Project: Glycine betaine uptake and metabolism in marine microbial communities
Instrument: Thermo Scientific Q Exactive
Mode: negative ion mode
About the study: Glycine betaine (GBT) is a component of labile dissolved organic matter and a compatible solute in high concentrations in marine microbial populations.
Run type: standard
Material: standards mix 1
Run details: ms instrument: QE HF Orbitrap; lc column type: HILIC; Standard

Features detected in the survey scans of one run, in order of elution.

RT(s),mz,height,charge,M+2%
625,171.0670,5.0e5,-,-
625,130.0401,4.3e5,-,-
625,118.0401,4.2e5,-,-
625,133.0510,3.8e5,-,-
625,249.0348,1.6e5,-,-
625,122.0345,1.4e5,-,-
626,85.0283,1.8e5,-,-
626,128.0342,1.0e5,-,-
627,144.1021,2.5e5,-,-
627,114.9351,2.5e5,-,-
627,115.0390,1.2e5,-,-
628,76.9902,1.9e5,-,-
628,100.0392,1.8e5,-,-
628,206.1030,8.0e4,-,-
629,61.0011,8.7e5,-,-
629,98.0236,3.8e5,-,-
630,145.0511,8.9e5,-,-
630,171.0668,6.0e5,-,-
630,120.0556,5.1e5,-,-
630,175.0615,3.2e5,-,-
630,189.0772,2.9e5,-,-
630,177.0775,1.6e5,-,-
631,61.0358,3.3e5,-,-
631,61.0275,1.9e5,-,-
632,256.2365,8.4e4,-,-
633,155.0341,1.8e5,-,-
633,129.0911,1.1e5,-,-
633,96.9686,1.1e5,-,-
633,93.0334,7.3e5,-,-
633,137.0234,3.5e5,-,-
634,88.0028,1.3e5,-,-
635,61.9980,2.0e5,-,-
635,61.0367,1.4e5,-,-
636,416.5636,1.9e5,-,-
636,195.0271,1.6e5,-,-
637,250.0933,4.9e5,-,-
637,111.0440,1.9e5,-,-
639,159.0667,3.3e5,-,-
639,122.0348,3.0e5,-,-
639,150.0664,2.6e5,-,-
639,183.0669,1.7e5,-,-
641,382.5505,3.5e5,-,-
641,310.1023,2.2e5,-,-
641,213.0728,1.7e5,-,-
641,101.0233,1.2e5,-,-
641,310.0902,8.1e4,-,-
642,145.0510,6.3e5,-,-
642,850.1293,1.9e5,-,-
642,143.5555,1.7e5,-,-
642,87.0188,1.3e5,-,-
642,284.2681,8.7e4,-,-
643,89.0232,3.5e5,-,-
643,61.0269,3.5e5,-,-
643,116.9334,1.5e5,-,-
644,383.0526,1.3e5,-,-
644,135.9442,1.2e5,-,-
645,60.8695,8.2e5,-,-
645,94.9892,8.0e5,-,-
646,61.1145,8.6e5,-,-
647,425.5691,8.1e5,2,-
647,424.5613,4.2e5,-,-
647,121.0284,4.2e5,-,-
648,852.1449,4.1e5,1,-
649,88.0028,1.7e5,-,-
651,65.0133,9.0e5,-,-
651,91.0290,7.3e5,-,-
651,92.0242,5.6e5,-,-
651,82.0398,5.1e5,-,-
651,163.0617,5.0e5,-,-
651,148.0507,4.8e5,-,-
651,136.0505,4.6e5,-,-
651,121.0508,3.6e5,-,-
651,122.0345,3.3e5,-,-
651,81.0446,3.2e5,-,-
651,110.0348,2.2e5,-,-
651,189.0773,2.0e5,-,-
651,99.0189,2.0e5,-,-
652,145.0510,8.1e5,-,-
652,105.0446,4.8e5,-,-
652,131.0353,4.6e5,-,-
652,120.0556,4.3e5,-,-
652,133.0510,2.3e5,-,-
652,146.0715,1.9e5,-,-
652,76.9902,1.5e5,-,-
652,144.0559,1.4e5,-,-
652,164.0345,1.1e5,-,-
652,102.0548,9.8e4,-,-
653,61.0028,3.9e5,-,-
654,61.0275,1.8e5,-,-
654,75.9934,1.6e5,-,-
655,82.0286,4.6e5,-,-
655,111.0552,2.3e5,-,-
656,61.9987,1.8e5,-,-
656,154.9465,1.8e5,-,-
657,199.1699,1.1e5,-,-
657,100.0393,1.0e5,-,-
658,205.1593,1.4e5,-,-
659,410.5637,1.2e5,-,-
659,166.0218,1.1e5,-,-
660,132.0557,8.4e5,-,-
660,145.0510,5.5e5,-,-
660,121.0509,4.5e5,-,-
660,157.0511,3.9e5,-,-
660,130.0400,3.9e5,-,-
660,118.0400,3.7e5,-,-
660,144.0558,1.2e5,-,-
661,171.0668,4.1e5,-,-
661,120.0556,3.5e5,-,-
661,159.0667,2.9e5,-,-
661,186.0779,2.0e5,-,-
662,123.9010,1.5e5,-,-
662,135.9441,1.1e5,-,-
663,123.0553,3.6e5,-,-
663,110.0348,1.5e5,-,-
664,155.0647,1.9e5,-,-
666,344.0356,1.3e5,-,-
667,129.0911,1.2e5,-,-
667,214.0813,1.2e5,-,-
668,131.0452,7.6e5,-,-
668,144.0656,5.6e5,-,-
668,170.0451,3.2e5,-,-
668,105.9348,1.0e5,-,-
669,171.1383,1.4e5,-,-
669,560.8761,1.4e5,-,-
669,111.0552,2.2e5,-,-
669,60.9733,1.9e5,-,-
669,113.0345,1.4e5,-,-
670,61.0018,7.2e5,-,-
670,210.0381,2.7e5,-,-
670,138.0187,1.3e5,-,-
671,92.0494,2.2e5,-,-
671,227.8586,2.2e5,-,-
671,190.0601,1.8e5,-,-
671,116.9333,1.4e5,-,-
672,96.9686,1.3e5,-,-
673,112.9845,2.2e5,-,-
673,167.0429,1.6e5,-,-
673,140.9646,1.3e5,-,-
674,118.0499,7.5e5,-,-
675,98.0058,4.2e5,-,-
676,138.0663,2.0e5,-,-
676,61.0368,1.8e5,-,-
676,129.0911,8.2e4,-,-
677,228.0810,4.2e5,-,-
678,176.0255,2.8e5,-,-
678,355.0555,2.0e5,-,-
679,213.0729,1.6e5,-,-
679,214.0799,1.3e5,-,-
681,148.0507,3.7e5,-,-
681,133.0509,3.4e5,-,-
681,87.0188,2.4e5,-,-
681,112.9981,2.1e5,-,-
681,127.0502,1.8e5,-,-
681,189.0775,1.2e5,-,-
681,137.0346,8.0e4,-,-
682,60.8695,6.0e5,-,-
682,205.1593,1.7e5,-,-
682,61.0101,1.5e5,-,-
682,766.1083,5.1e5,-,-
682,393.5350,1.3e5,-,-
682,100.0393,7.9e4,-,-
683,132.0557,8.5e5,-,-
683,61.0013,6.8e5,-,-
683,130.0611,6.0e5,-,-
683,255.0324,3.7e5,-,-
683,118.0399,3.2e5,-,-
683,187.0615,1.4e5,-,-
683,101.0232,9.4e4,-,-
684,375.0417,1.4e5,-,-
684,164.0345,1.3e5,-,-
685,382.5506,8.7e5,2,-
685,91.0290,5.9e5,-,-
685,145.0510,5.8e5,-,-
685,92.0242,4.7e5,-,-
685,136.0506,4.4e5,-,-
685,82.0398,3.8e5,-,-
685,122.0346,3.7e5,-,-
685,130.0400,2.9e5,-,-
685,171.0668,2.9e5,-,-
685,163.0617,2.9e5,-,-
685,111.0553,2.5e5,-,-
685,99.0188,2.3e5,-,-
685,161.0450,1.7e5,-,-
685,72.0079,1.5e5,-,-
685,115.0390,1.3e5,-,-
686,75.9934,1.5e5,-,-
686,767.1113,1.3e5,-,-
686,381.5426,1.2e5,-,-
686,135.0289,1.1e5,-,-
688,60.9567,3.1e5,-,-
689,60.9568,2.5e5,-,-
691,152.5338,1.4e5,-,-
691,129.0911,1.4e5,-,-
691,199.1698,1.1e5,-,-
692,168.0271,1.4e5,-,-
694,154.9465,1.2e5,-,-
694,114.9352,2.4e5,-,-
694,147.0483,1.2e5,-,-
695,104.0342,6.8e5,-,-
695,102.0549,2.9e5,-,-
